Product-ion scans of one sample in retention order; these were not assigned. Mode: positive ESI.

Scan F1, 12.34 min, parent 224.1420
peak_mz|norm. int.
167.9114|7.9
166.0585|9.8
165.9113|3.1
165.0551|100.0
141.9565|3.6
122.0699|3.6
121.0659|27.6
119.0500|4.8
101.9518|3.0
97.9695|8.2
93.0705|29.4
79.0548|5.1
60.0806|3.2
58.0656|3.7

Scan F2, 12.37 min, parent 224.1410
peak_mz|norm. int.
182.9627|3.5
168.9481|3.2
167.9130|8.5
166.0597|9.9
165.9150|3.7
165.0555|100.0
141.9590|4.4
121.0655|21.6
101.9498|4.2
97.9696|12.2
93.0703|27.3
79.0547|5.6
58.0653|3.5

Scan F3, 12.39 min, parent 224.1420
peak_mz|norm. int.
167.9139|7.0
166.0595|10.5
165.9129|4.2
165.0556|100.0
153.9106|3.3
141.9621|4.6
138.9760|3.3
121.0657|30.8
119.0508|7.2
97.9701|9.7
93.0698|26.6
91.0549|4.2
79.0540|4.0
58.0659|3.9

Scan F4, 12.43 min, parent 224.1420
peak_mz|norm. int.
190.9327|3.5
169.9064|3.4
167.9122|5.1
166.0580|8.3
165.9141|6.3
165.0553|100.0
141.9598|8.9
121.0648|26.9
101.9488|8.4
97.9690|11.1
94.0757|3.8
93.0702|29.8
91.0552|4.1
79.0543|6.7

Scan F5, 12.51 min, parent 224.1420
peak_mz|norm. int.
182.9582|3.8
167.9130|11.5
166.0570|8.6
165.9097|3.6
165.0555|100.0
141.9603|11.5
141.9360|5.3
137.9646|3.0
136.9325|3.7
122.0689|4.7
121.0658|27.7
119.0494|4.3
101.9504|9.1
97.9691|17.2
94.0737|3.2
93.0708|36.8
79.0545|10.1
58.0654|4.6

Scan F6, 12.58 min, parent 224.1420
peak_mz|norm. int.
167.9132|7.1
166.0579|7.2
165.0555|100.0
141.9583|4.4
121.0658|21.5
119.0498|3.5
101.9495|8.7
97.9694|10.0
94.0747|3.2
93.0710|24.5
91.0552|4.3
79.0558|7.9
58.0646|3.8

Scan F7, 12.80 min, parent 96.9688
peak_mz|norm. int.
86.4717|10.8
83.6496|6.4
80.9744|100.0
71.6627|5.0
70.0650|17.5
57.4949|7.6
56.9629|6.5

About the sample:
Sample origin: Camellia sinensis
Material: green tea
Study: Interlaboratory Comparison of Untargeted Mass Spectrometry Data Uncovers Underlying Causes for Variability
